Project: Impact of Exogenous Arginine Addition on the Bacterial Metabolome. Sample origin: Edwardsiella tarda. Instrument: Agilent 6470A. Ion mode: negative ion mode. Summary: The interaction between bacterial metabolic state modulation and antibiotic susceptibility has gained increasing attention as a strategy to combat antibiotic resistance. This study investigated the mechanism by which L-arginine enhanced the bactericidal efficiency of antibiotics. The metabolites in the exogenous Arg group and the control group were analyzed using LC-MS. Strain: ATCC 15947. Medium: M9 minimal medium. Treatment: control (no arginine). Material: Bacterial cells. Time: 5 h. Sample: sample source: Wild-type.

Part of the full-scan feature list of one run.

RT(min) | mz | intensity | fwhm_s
9.65 | 115.916 | 8.3e5 | 8
9.66 | 224.853 | 2.7e6 | 9
9.66 | 108.818 | 1.9e6 | 12
9.66 | 108.835 | 1.7e6 | 8
9.66 | 268.154 | 1.4e6 | 10
9.66 | 110.984 | 1.3e6 | 15
9.66 | 520.226 | 3.7e6 | 16
9.66 | 1025.584 | 1.8e6 | 6
9.66 | 125.812 | 1.2e6 | 11
9.67 | 879.476 | 1.5e6 | 13
9.67 | 293.179 | 9.5e5 | 6
9.67 | 267.312 | 6.1e6 | 3
9.67 | 434.655 | 4.7e6 | 5
9.67 | 435.843 | 3.5e6 | 8
9.67 | 267.157 | 2.8e6 | 3
9.67 | 267.259 | 1.9e6 | 8
9.67 | 108.793 | 1.5e6 | 11
9.68 | 439.259 | 4.9e6 | 19
9.68 | 962.485 | 2.3e6 | 15
9.68 | 421.396 | 2.1e6 | 5
9.68 | 559.288 | 2.0e6 | 13
9.68 | 843.480 | 1.6e6 | 10
9.68 | 871.986 | 1.5e6 | 3
9.69 | 433.543 | 5.0e6 | 6
9.69 | 438.992 | 4.9e6 | 6
9.69 | 265.932 | 2.6e6 | 4
9.69 | 268.544 | 2.6e6 | 5
9.69 | 268.244 | 1.7e6 | 8
9.69 | 566.311 | 1.9e6 | 12
9.69 | 437.766 | 1.7e6 | 4
9.69 | 310.930 | 1.3e6 | 5
9.69 | 119.573 | 1.0e6 | 3
9.70 | 638.311 | 3.9e6 | 11
9.71 | 355.248 | 1.4e6 | 3
9.72 | 449.310 | 1.8e6 | 5
9.72 | 606.360 | 2.3e6 | 4
9.73 | 971.782 | 4.9e6 | 17
9.73 | 654.363 | 2.8e6 | 5
9.73 | 365.246 | 1.8e6 | 3
9.73 | 437.089 | 1.8e6 | 5
9.73 | 108.834 | 1.5e6 | 15
9.73 | 659.466 | 1.4e6 | 5
9.73 | 249.222 | 1.2e6 | 13
9.73 | 548.297 | 1.1e6 | 3
9.73 | 267.197 | 1.0e6 | 7
9.74 | 435.583 | 1.6e6 | 3
9.74 | 267.264 | 1.3e6 | 6
9.74 | 268.157 | 8.7e5 | 2
9.75 | 267.317 | 4.4e6 | 3
9.75 | 144.922 | 3.5e6 | 27
9.75 | 463.280 | 1.5e6 | 4
9.75 | 1307.772 | 9.3e5 | 2
9.75 | 132.947 | 7.6e5 | 3
9.76 | 434.911 | 1.6e6 | 3
9.76 | 624.316 | 1.5e6 | 7
9.76 | 559.288 | 1.4e6 | 6
9.77 | 321.203 | 4.7e6 | 5
9.77 | 267.310 | 3.7e6 | 5
9.77 | 711.459 | 1.3e6 | 3
9.78 | 668.474 | 1.5e6 | 8
9.78 | 451.267 | 1.4e6 | 5
9.78 | 126.030 | 1.1e6 | 4
9.78 | 654.325 | 1.0e6 | 3
9.80 | 343.247 | 1.5e6 | 6
9.80 | 268.153 | 8.6e5 | 8
9.80 | 972.785 | 3.6e6 | 17
9.80 | 466.292 | 2.2e6 | 3
9.80 | 640.218 | 2.1e6 | 14
9.80 | 173.925 | 1.3e6 | 6
9.81 | 1025.584 | 1.1e6 | 9
9.82 | 667.471 | 2.6e6 | 14
9.82 | 434.654 | 2.6e6 | 4
9.82 | 435.842 | 2.4e6 | 4
9.83 | 606.360 | 2.5e6 | 10
9.83 | 268.245 | 1.2e6 | 7
9.84 | 589.183 | 1.3e6 | 10
9.84 | 301.217 | 2.7e6 | 4
9.84 | 552.874 | 1.4e6 | 3
9.84 | 516.915 | 1.3e6 | 4
9.85 | 267.313 | 4.0e6 | 7
9.85 | 512.788 | 2.0e6 | 8
9.85 | 224.843 | 1.6e6 | 3
9.85 | 108.793 | 1.2e6 | 14
9.85 | 310.930 | 8.2e5 | 7
9.86 | 465.261 | 5.8e6 | 8
9.86 | 582.528 | 3.8e6 | 15
9.86 | 449.229 | 2.1e6 | 21
9.86 | 466.281 | 1.7e6 | 14
9.86 | 775.188 | 1.2e6 | 8
9.86 | 455.238 | 1.1e6 | 8
9.86 | 112.970 | 9.7e5 | 9
9.86 | 436.080 | 6.5e6 | 3
9.86 | 267.149 | 3.3e6 | 6
9.86 | 133.922 | 2.5e6 | 8
9.86 | 241.217 | 2.4e6 | 3
9.86 | 571.498 | 2.2e6 | 14
9.86 | 590.307 | 1.0e6 | 6
9.86 | 125.812 | 9.2e5 | 6
9.86 | 138.018 | 7.8e5 | 3
9.87 | 117.918 | 2.4e6 | 14
9.87 | 293.179 | 1.2e6 | 8
9.87 | 341.194 | 1.2e6 | 6
9.87 | 115.942 | 1.1e6 | 13
9.87 | 298.942 | 9.1e5 | 10
9.88 | 423.268 | 6.6e6 | 2
9.88 | 113.925 | 4.2e6 | 17
9.88 | 563.310 | 4.0e6 | 14
9.88 | 108.939 | 2.5e6 | 2
9.88 | 622.335 | 2.2e6 | 10
9.88 | 412.191 | 2.0e6 | 3
9.88 | 466.266 | 1.6e6 | 5
9.88 | 397.226 | 1.4e6 | 13
9.88 | 324.134 | 7.2e5 | 3
9.89 | 429.193 | 5.1e6 | 4
9.89 | 423.409 | 3.2e6 | 3
9.89 | 639.336 | 1.7e6 | 8
9.89 | 696.271 | 1.6e6 | 5
9.89 | 118.925 | 1.5e6 | 30
9.89 | 134.920 | 8.1e5 | 5
9.90 | 985.627 | 6.5e6 | 5
9.90 | 628.286 | 3.0e6 | 5
9.90 | 123.328 | 2.4e6 | 5
9.90 | 165.091 | 2.3e6 | 5
9.90 | 109.067 | 1.6e6 | 4
9.90 | 115.896 | 1.1e6 | 18
9.91 | 480.273 | 5.4e6 | 11
9.91 | 492.511 | 5.3e6 | 4
9.91 | 397.242 | 3.7e6 | 5
9.91 | 592.233 | 2.7e6 | 5
9.91 | 495.593 | 2.6e6 | 4
9.91 | 123.080 | 2.5e6 | 6
9.91 | 425.870 | 2.2e6 | 4
9.91 | 580.326 | 2.0e6 | 7
9.91 | 105.816 | 1.8e6 | 3
9.91 | 106.066 | 1.0e6 | 7
9.91 | 123.331 | 9.4e5 | 3
9.91 | 214.048 | 7.5e5 | 3
9.92 | 950.551 | 3.8e6 | 6
9.92 | 548.297 | 3.6e6 | 6
9.92 | 105.815 | 3.1e6 | 7
9.92 | 435.137 | 2.5e6 | 3
9.92 | 106.064 | 2.1e6 | 5
9.92 | 574.313 | 1.6e6 | 4
9.92 | 107.298 | 1.5e6 | 4
9.92 | 115.617 | 1.4e6 | 6
9.92 | 914.556 | 1.4e6 | 6
9.92 | 337.204 | 1.2e6 | 6
9.93 | 916.569 | 5.3e6 | 4
9.94 | 437.966 | 6.0e6 | 5
9.94 | 881.493 | 3.9e6 | 6
9.94 | 654.363 | 3.8e6 | 5
9.94 | 494.289 | 3.8e6 | 5
9.94 | 847.511 | 2.4e6 | 4
9.94 | 224.847 | 1.9e6 | 7
9.94 | 845.495 | 1.6e6 | 11
9.94 | 559.225 | 1.5e6 | 5
9.94 | 523.178 | 1.3e6 | 2
9.94 | 103.175 | 8.4e5 | 4
9.94 | 267.202 | 7.8e5 | 4
9.96 | 434.919 | 1.6e6 | 7
9.96 | 463.280 | 1.3e6 | 10
9.97 | 224.852 | 1.7e6 | 3
9.98 | 423.267 | 6.6e6 | 6
9.98 | 144.922 | 3.3e6 | 6
9.98 | 438.994 | 3.1e6 | 7
9.98 | 437.763 | 2.0e6 | 10
9.98 | 609.324 | 9.6e5 | 6
9.98 | 100.925 | 9.4e5 | 9
9.98 | 293.179 | 8.7e5 | 6
9.99 | 469.281 | 3.7e6 | 8
9.99 | 831.482 | 1.4e6 | 11
9.99 | 1352.735 | 8.2e5 | 5
9.99 | 435.346 | 2.2e6 | 9
9.99 | 1029.467 | 1.8e6 | 9
9.99 | 108.793 | 1.1e6 | 18
10.00 | 434.655 | 3.0e6 | 9
10.00 | 875.525 | 8.0e5 | 6
10.01 | 125.810 | 1.6e6 | 11
10.01 | 283.264 | 1.5e6 | 4
10.01 | 241.216 | 8.0e5 | 4
10.01 | 565.210 | 1.4e6 | 10
10.01 | 432.759 | 1.3e6 | 3
10.01 | 471.380 | 1.3e6 | 3
10.01 | 649.276 | 1.3e6 | 17
10.01 | 217.884 | 1.2e6 | 9
10.02 | 534.318 | 2.7e6 | 4
10.02 | 165.040 | 1.1e6 | 5
10.03 | 961.482 | 4.7e6 | 10
10.03 | 874.521 | 4.6e6 | 11
10.03 | 108.939 | 2.9e6 | 14
10.03 | 520.227 | 2.3e6 | 10
10.03 | 435.842 | 2.3e6 | 12
10.03 | 435.584 | 1.5e6 | 4
10.03 | 1329.753 | 1.2e6 | 7
10.03 | 1030.472 | 1.2e6 | 5
10.03 | 144.922 | 3.7e6 | 5
10.03 | 1351.733 | 1.2e6 | 7
10.03 | 130.972 | 7.1e5 | 4
10.04 | 640.218 | 2.8e6 | 8
10.05 | 115.921 | 1.1e6 | 3
10.05 | 423.091 | 1.6e6 | 6
10.05 | 130.945 | 1.1e6 | 3
10.05 | 901.543 | 1.1e6 | 11
10.05 | 455.238 | 1.1e6 | 3
10.05 | 495.204 | 9.9e5 | 3
10.06 | 167.010 | 5.0e6 | 22
10.06 | 137.000 | 8.8e5 | 10
10.06 | 279.232 | 5.1e6 | 4
10.06 | 438.992 | 2.6e6 | 3
10.06 | 347.220 | 1.3e6 | 2
10.07 | 433.542 | 3.1e6 | 4
10.07 | 267.152 | 1.8e6 | 4
10.07 | 432.766 | 1.6e6 | 10
10.08 | 492.275 | 3.3e6 | 1
10.08 | 404.228 | 8.4e5 | 3
10.08 | 117.927 | 4.9e6 | 40
10.09 | 224.842 | 1.7e6 | 6
10.09 | 1386.807 | 1.2e6 | 6
10.09 | 1026.591 | 1.1e6 | 10
10.09 | 130.915 | 8.4e5 | 24
10.09 | 623.299 | 8.1e5 | 9
10.09 | 492.502 | 3.4e6 | 3
10.09 | 520.301 | 2.2e6 | 5
10.09 | 513.310 | 1.9e6 | 10
10.10 | 950.551 | 5.9e6 | 6
10.10 | 628.285 | 4.4e6 | 6
10.10 | 536.176 | 2.9e6 | 16
10.10 | 123.082 | 1.7e6 | 4
10.10 | 103.175 | 1.6e6 | 5
10.10 | 1018.541 | 1.5e6 | 6
10.10 | 1364.827 | 9.8e5 | 3
10.10 | 103.287 | 7.8e5 | 5
10.10 | 115.731 | 7.5e5 | 6
10.11 | 493.332 | 5.1e6 | 3
10.11 | 492.099 | 4.1e6 | 2
10.11 | 436.079 | 3.3e6 | 2
10.11 | 1421.885 | 2.3e6 | 4
10.11 | 1007.611 | 1.7e6 | 3
10.11 | 423.410 | 1.0e6 | 3
10.12 | 592.234 | 5.4e6 | 4
10.12 | 123.080 | 5.1e6 | 4
10.12 | 115.617 | 1.9e6 | 6
10.12 | 130.928 | 1.7e6 | 19
10.12 | 123.331 | 1.5e6 | 6
10.12 | 109.067 | 1.2e6 | 3
10.12 | 917.573 | 9.9e5 | 10
10.12 | 764.260 | 8.6e5 | 5
10.12 | 492.512 | 6.4e6 | 3
10.12 | 123.328 | 3.2e6 | 5
10.12 | 629.288 | 1.6e6 | 6
10.12 | 537.177 | 1.0e6 | 8
10.12 | 196.037 | 7.5e5 | 3
10.12 | 108.820 | 7.1e5 | 9
10.13 | 1008.612 | 1.0e6 | 4
10.13 | 914.555 | 8.2e5 | 4
10.14 | 495.593 | 3.1e6 | 5
10.14 | 489.060 | 3.1e6 | 6
10.14 | 696.271 | 2.4e6 | 5
10.14 | 130.970 | 9.4e5 | 16
10.14 | 654.324 | 8.3e5 | 3
10.14 | 115.943 | 9.0e5 | 7
10.15 | 434.656 | 2.0e6 | 6
10.15 | 435.367 | 1.9e6 | 3
10.15 | 557.335 | 9.8e5 | 10
10.15 | 325.183 | 7.5e5 | 10
10.16 | 574.313 | 1.1e6 | 5
10.16 | 563.309 | 8.8e5 | 3
10.17 | 117.927 | 4.7e6 | 5
10.17 | 433.236 | 9.3e5 | 7
10.17 | 895.502 | 1.9e6 | 13
10.17 | 108.939 | 1.8e6 | 10
10.17 | 605.289 | 1.4e6 | 16
10.17 | 267.155 | 1.2e6 | 6
10.17 | 942.586 | 1.1e6 | 4
10.17 | 115.897 | 1.0e6 | 10
10.17 | 423.092 | 9.0e5 | 4
10.17 | 503.031 | 8.8e5 | 3
10.19 | 436.415 | 3.3e6 | 3
10.19 | 397.226 | 9.1e5 | 18
10.19 | 1097.454 | 7.7e5 | 7
10.19 | 116.930 | 7.5e5 | 4
10.19 | 1351.734 | 9.3e5 | 5
10.19 | 606.306 | 7.6e5 | 13
10.20 | 435.157 | 1.7e6 | 6
10.20 | 283.264 | 9.2e5 | 4
10.20 | 455.239 | 7.3e5 | 16
10.21 | 1029.468 | 2.2e6 | 9
10.21 | 548.295 | 2.2e6 | 5
10.21 | 432.563 | 2.0e6 | 2
10.21 | 437.965 | 1.9e6 | 2
10.21 | 466.282 | 1.1e6 | 29
10.21 | 576.312 | 7.9e5 | 14
10.21 | 130.916 | 7.8e5 | 4
10.23 | 129.974 | 1.9e6 | 9
10.23 | 589.183 | 1.8e6 | 19
10.23 | 436.076 | 1.6e6 | 4
10.23 | 432.758 | 7.9e5 | 5
10.23 | 437.767 | 7.8e5 | 5
10.23 | 117.927 | 4.5e6 | 2
10.23 | 435.176 | 3.2e6 | 12
10.23 | 775.188 | 2.1e6 | 10
10.23 | 118.925 | 1.3e6 | 5
10.23 | 435.116 | 1.2e6 | 5
10.23 | 843.177 | 1.2e6 | 9
10.23 | 130.945 | 1.2e6 | 2
10.23 | 495.206 | 1.0e6 | 21
10.23 | 437.425 | 8.5e5 | 4
10.23 | 979.152 | 7.3e5 | 6
10.24 | 707.202 | 5.0e6 | 10
10.24 | 1025.585 | 1.7e6 | 27
10.24 | 267.316 | 9.5e5 | 5
10.24 | 115.943 | 9.4e5 | 6
10.24 | 130.972 | 8.6e5 | 9
10.24 | 159.946 | 8.5e5 | 7
10.24 | 564.333 | 7.0e5 | 4
10.25 | 435.847 | 2.4e6 | 3
10.25 | 434.649 | 1.9e6 | 2
10.25 | 962.486 | 1.7e6 | 12
10.25 | 224.846 | 1.1e6 | 7
10.25 | 911.165 | 1.1e6 | 5
10.25 | 267.311 | 1.0e6 | 7
10.25 | 503.283 | 1.0e6 | 7
10.25 | 520.301 | 9.8e5 | 4
10.25 | 1030.472 | 8.5e5 | 9
10.25 | 633.198 | 7.0e5 | 8
10.26 | 173.925 | 1.9e6 | 9
10.27 | 506.245 | 1.1e6 | 15
10.28 | 130.915 | 8.7e5 | 17
10.28 | 629.186 | 7.8e5 | 7
10.29 | 435.430 | 6.4e6 | 4
10.29 | 436.087 | 3.1e6 | 3
10.29 | 559.288 | 1.8e6 | 16
10.29 | 118.926 | 1.3e6 | 5
10.29 | 641.220 | 7.2e5 | 14
10.29 | 493.209 | 3.5e6 | 24
10.29 | 433.540 | 1.5e6 | 7
10.29 | 438.997 | 1.3e6 | 6
10.29 | 633.315 | 9.8e5 | 14
10.30 | 129.974 | 1.7e6 | 7
10.30 | 550.313 | 8.9e5 | 5
10.31 | 435.147 | 1.5e6 | 7
10.31 | 396.159 | 1.0e6 | 6
10.31 | 341.269 | 8.5e5 | 4
10.32 | 558.283 | 6.0e6 | 16
10.32 | 503.257 | 2.1e6 | 2
10.32 | 485.283 | 8.4e5 | 11
10.33 | 313.238 | 6.5e6 | 5
10.33 | 423.279 | 1.7e6 | 7
10.33 | 267.246 | 1.2e6 | 9
10.33 | 267.249 | 1.2e6 | 14
10.33 | 607.169 | 1.1e6 | 5
10.33 | 224.841 | 7.0e5 | 7
10.34 | 367.157 | 5.1e6 | 5
10.34 | 725.475 | 3.4e6 | 4
10.34 | 471.194 | 3.0e6 | 5
10.34 | 557.453 | 2.9e6 | 3
10.34 | 793.461 | 2.6e6 | 4
10.34 | 539.183 | 2.3e6 | 5
10.34 | 267.314 | 1.2e6 | 2
10.34 | 352.210 | 7.6e5 | 3
10.34 | 421.165 | 7.4e5 | 3
10.35 | 403.208 | 4.3e6 | 4
10.35 | 423.268 | 3.0e6 | 10
10.35 | 435.136 | 1.3e6 | 3
10.35 | 435.357 | 1.1e6 | 7
10.35 | 625.442 | 1.0e6 | 2
10.35 | 561.197 | 1.0e6 | 27
10.35 | 861.449 | 9.2e5 | 5
10.35 | 435.156 | 8.1e5 | 6
10.35 | 267.149 | 7.0e5 | 2
10.35 | 423.411 | 1.4e6 | 4
10.36 | 117.927 | 4.2e6 | 2
10.36 | 352.249 | 1.2e6 | 4
10.38 | 506.325 | 2.1e6 | 9
10.38 | 436.415 | 1.6e6 | 2
10.38 | 568.341 | 8.5e5 | 6
10.38 | 494.211 | 7.8e5 | 15
10.39 | 882.498 | 7.9e5 | 21
10.39 | 118.925 | 1.2e6 | 2
10.39 | 130.946 | 7.9e5 | 5
10.39 | 299.258 | 7.8e5 | 4
10.40 | 423.099 | 1.2e6 | 3
10.41 | 115.897 | 7.5e5 | 3
10.42 | 404.228 | 2.3e6 | 23
10.42 | 437.965 | 1.5e6 | 3
10.42 | 595.169 | 1.3e6 | 7
10.42 | 385.191 | 9.7e5 | 6
10.42 | 459.194 | 5.0e6 | 5
10.42 | 713.474 | 3.3e6 | 5
10.42 | 781.462 | 2.6e6 | 5
10.42 | 601.442 | 2.5e6 | 4
10.42 | 653.321 | 2.5e6 | 42
10.42 | 881.493 | 1.5e6 | 20
10.42 | 669.431 | 1.5e6 | 4
10.42 | 511.470 | 1.2e6 | 3
10.42 | 849.450 | 1.1e6 | 6
10.42 | 594.393 | 9.4e5 | 3
10.42 | 737.418 | 9.2e5 | 4
10.43 | 391.208 | 6.5e6 | 5
10.43 | 301.238 | 6.1e6 | 5
